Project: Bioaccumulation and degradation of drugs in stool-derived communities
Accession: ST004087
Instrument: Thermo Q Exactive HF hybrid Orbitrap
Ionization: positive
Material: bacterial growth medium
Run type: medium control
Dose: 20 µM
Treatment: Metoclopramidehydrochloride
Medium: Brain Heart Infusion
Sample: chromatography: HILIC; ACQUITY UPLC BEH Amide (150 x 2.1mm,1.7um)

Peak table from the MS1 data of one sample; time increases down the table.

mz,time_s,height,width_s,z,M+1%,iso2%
133.0319,60,6.1e5,3,-,-,-
413.1117,60,7.0e5,4,-,-,-
265.1182,60,5.7e5,8,-,-,-
398.0648,60,1.9e6,5,1,16,-
449.2167,60,6.8e5,8,-,-,-
455.1226,60,6.1e5,6,-,-,-
233.0590,60,6.0e5,5,-,-,-
85.0401,61,1.0e6,7,-,-,-
314.0901,61,4.5e5,4,-,-,-
253.0109,61,4.0e5,3,-,-,-
431.9314,61,3.5e5,4,-,-,-
200.0918,61,1.1e6,10,-,-,-
174.0761,61,6.2e5,8,-,-,-
107.0607,61,4.6e5,7,-,-,-
198.1318,61,4.2e5,3,-,-,-
357.0381,62,2.5e6,5,-,-,-
129.1024,62,2.5e6,4,-,-,-
169.0794,62,2.3e6,5,-,-,-
154.9902,62,1.9e6,9,-,-,-
386.0643,62,1.1e6,5,-,-,-
205.0643,62,1.1e6,7,-,-,-
224.1183,62,9.4e5,7,-,-,-
269.1500,62,8.3e5,6,-,-,-
368.1585,62,7.6e5,5,-,-,-
144.0656,62,6.6e5,9,-,-,-
173.0921,62,6.5e5,4,-,-,-
119.0898,62,6.2e5,6,-,-,-
146.0812,62,5.9e5,3,-,-,-
268.1180,62,5.8e5,3,-,-,-
378.2011,62,5.8e5,5,-,-,-
243.1129,62,4.3e5,10,-,-,-
167.0816,62,4.1e5,10,-,-,-
390.2028,62,3.9e5,10,-,-,-
144.1384,62,3.9e5,10,-,-,-
283.1083,62,3.5e5,3,-,-,-
263.1060,62,3.5e5,12,-,-,-
115.0868,62,3.3e5,3,-,-,-
356.2178,62,4.6e6,5,1,17,-
213.9797,62,4.1e6,5,1,6,-
433.2423,62,3.0e6,7,1,24,-
146.1176,62,2.7e6,4,1,7,9
140.0707,62,2.3e6,15,1,12,-
352.1846,62,2.0e6,7,1,19,-
449.2371,62,1.9e6,8,1,20,-
113.9639,62,1.9e6,22,-,-,-
287.2074,62,1.9e6,6,-,-,-
118.0654,62,1.7e6,46,-,-,-
456.3182,62,1.6e6,3,1,26,-
154.0863,62,1.6e6,14,-,-,-
298.1161,62,1.5e6,5,-,-,-
259.1079,62,1.3e6,6,-,-,-
231.9904,62,1.3e6,5,-,-,-
236.1006,62,1.1e6,5,-,-,-
265.1911,62,1.1e6,5,-,-,-
441.2709,62,8.5e5,11,-,-,-
195.1129,62,8.2e5,7,-,-,-
291.9939,62,8.1e5,4,-,-,-
212.1281,62,7.8e5,8,-,-,-
217.1182,62,7.8e5,7,-,-,-
373.2445,62,6.8e5,3,-,-,-
165.1023,62,6.7e5,8,-,-,-
273.0167,62,6.6e5,3,-,-,-
313.1438,62,6.5e5,29,-,-,-
228.1236,62,6.1e5,10,-,-,-
199.0868,62,6.0e5,2,-,-,-
401.2761,62,5.1e5,2,-,-,-
375.2601,62,4.9e5,4,-,-,-
279.1333,62,4.8e5,5,-,-,-
250.9672,62,4.8e5,4,-,-,-
144.0808,62,4.6e5,2,-,-,-
362.1922,62,4.6e5,2,-,-,-
565.5663,62,4.3e5,5,-,-,-
465.2114,62,4.0e5,6,-,-,-
288.1919,62,3.4e5,3,-,-,-
648.3270,62,3.4e5,10,-,-,-
291.1342,62,3.3e5,6,-,-,-
451.2555,62,3.2e5,2,-,-,-
257.1495,62,2.3e6,11,-,-,-
231.1339,62,1.8e6,5,-,-,-
184.0969,62,1.5e6,4,-,-,-
171.1492,62,8.5e5,70,-,-,-
289.1761,62,8.4e5,12,-,-,-
274.1762,62,7.9e5,9,-,-,-
111.0205,62,7.3e5,6,-,-,-
472.3130,62,6.8e5,4,-,-,-
223.1077,62,5.7e5,6,-,-,-
473.2606,62,4.7e5,10,-,-,-
372.0641,62,4.5e5,3,-,-,-
267.1336,62,4.4e5,5,-,-,-
314.2076,62,3.9e5,6,-,-,-
127.0868,62,3.8e5,7,-,-,-
126.0915,62,3.6e5,5,-,-,-
198.0954,62,3.4e5,7,-,-,-
345.1658,63,9.4e5,6,-,-,-
157.0352,63,7.4e5,13,-,-,-
205.0972,63,6.0e5,4,-,-,-
240.1344,63,5.7e5,8,-,-,-
299.1605,63,5.3e5,4,-,-,-
283.1290,63,4.5e5,7,-,-,-
245.1497,63,2.1e6,7,-,-,-
277.1185,63,1.5e6,4,1,21,-
128.1071,63,1.0e6,10,-,-,-
522.1648,63,3.4e5,3,-,-,-
197.0923,64,3.0e6,8,-,-,-
228.0868,64,7.2e5,6,-,-,-
188.0918,64,6.3e5,5,-,-,-
465.1071,64,4.6e5,3,-,-,-
183.0764,64,3.6e5,3,-,-,-
289.1548,64,3.3e5,10,-,-,-
139.0502,64,1.3e6,4,-,-,-
154.0499,64,3.8e5,6,-,-,-
332.2082,64,3.2e5,6,-,-,-
186.1238,64,2.1e6,7,-,-,-
158.1289,64,6.6e5,6,-,-,-
268.0729,64,4.4e5,6,-,-,-
241.1183,64,4.2e5,9,-,-,-
322.0486,65,4.1e6,5,1,16,6
507.1176,65,1.6e6,3,1,20,-
440.2143,65,1.2e6,5,1,19,-
363.0751,65,9.3e5,5,-,-,-
229.0641,65,7.6e5,7,-,-,-
222.0795,65,5.1e5,7,-,-,-
281.0221,65,3.7e5,5,-,-,-
453.1982,65,3.3e6,3,1,22,-
249.0846,65,1.4e6,4,-,-,-
266.1864,65,1.2e6,8,-,-,-
196.0970,65,3.5e5,6,-,-,-
229.1333,66,3.1e6,13,1,13,-
163.1230,66,2.9e6,9,-,-,-
541.1053,66,7.1e5,4,-,-,-
138.0915,66,7.1e5,13,-,-,-
139.0867,66,3.9e5,13,-,-,-
472.1864,66,3.6e5,5,-,-,-
185.0710,66,3.6e5,6,-,-,-
320.0532,66,3.4e5,3,-,-,-
198.1238,66,3.6e6,8,-,-,-
487.1857,66,3.2e5,3,-,-,-
261.0905,66,2.9e6,4,1,12,-
81.0175,66,2.7e6,7,-,-,-
492.1180,66,7.7e5,5,-,-,-
526.1056,66,7.3e5,5,1,27,-
356.0362,66,6.7e5,6,-,-,-
84.0448,66,6.1e5,9,-,-,-
438.1985,67,2.4e6,4,1,21,-
460.1806,67,7.7e5,4,-,-,-
105.0662,67,7.5e5,6,-,-,-
214.1078,67,5.8e5,8,-,-,-
509.1334,67,4.6e5,4,-,-,-
234.0850,67,3.8e6,7,1,10,-
258.1337,67,5.9e5,15,-,-,-
214.1068,67,5.5e5,5,-,-,-
72.0449,67,4.2e5,7,-,-,-
279.0832,67,4.0e5,9,-,-,-
247.1112,68,2.8e6,11,1,24,9
233.1132,68,8.8e5,14,-,-,-
198.0874,68,5.9e5,5,-,-,-
199.1272,68,3.6e5,7,-,-,-
110.5220,68,3.4e5,10,-,-,-
324.0643,68,1.2e6,5,-,-,-
212.0934,68,6.0e5,7,-,-,-
110.0203,68,2.5e6,5,-,-,-
365.0910,68,3.8e5,4,-,-,-
281.1071,68,3.2e5,9,-,-,-
166.0976,69,3.3e6,15,1,11,-
248.1008,69,1.9e6,8,-,-,-
152.0707,69,1.6e6,8,-,-,-
176.0918,69,1.1e6,5,-,-,-
116.1072,69,9.5e5,6,-,-,-
253.1180,69,8.1e5,15,-,-,-
200.9958,69,6.4e5,41,-,-,-
232.0829,69,6.3e5,9,-,-,-
404.1544,69,5.4e5,3,-,-,-
250.0589,69,4.9e5,3,-,-,-
268.0809,69,4.6e5,8,-,-,-
190.0975,69,4.3e5,9,-,-,-
209.1285,69,3.7e5,9,-,-,-
198.0740,69,3.6e5,4,-,-,-
98.0604,69,3.5e5,8,-,-,-
315.1706,69,3.4e5,5,-,-,-
269.0931,69,3.4e5,9,-,-,-
158.0813,69,4.4e6,5,1,8,-
153.0659,69,2.4e6,4,1,7,-
215.1179,69,1.9e6,7,1,17,-
79.0241,69,8.9e5,7,-,-,-
136.0428,69,6.3e5,6,-,-,-
178.9461,69,5.0e5,11,-,-,-
445.1808,69,4.8e5,4,-,-,-
247.1004,69,4.3e5,6,-,-,-
173.1074,69,3.5e5,12,-,-,-
193.0585,70,1.0e6,4,-,-,-
271.1766,70,8.3e5,7,-,-,-
213.1003,70,6.7e5,7,-,-,-
494.1343,70,5.9e5,5,-,-,-
553.2984,70,3.3e5,5,-,-,-
353.0545,70,3.2e5,4,-,-,-
312.0278,70,1.1e6,7,-,-,-
283.0515,70,1.0e6,7,-,-,-
129.0660,70,8.8e5,7,-,-,-
423.1989,70,8.4e5,5,1,21,-
477.1182,70,7.4e5,5,-,-,-
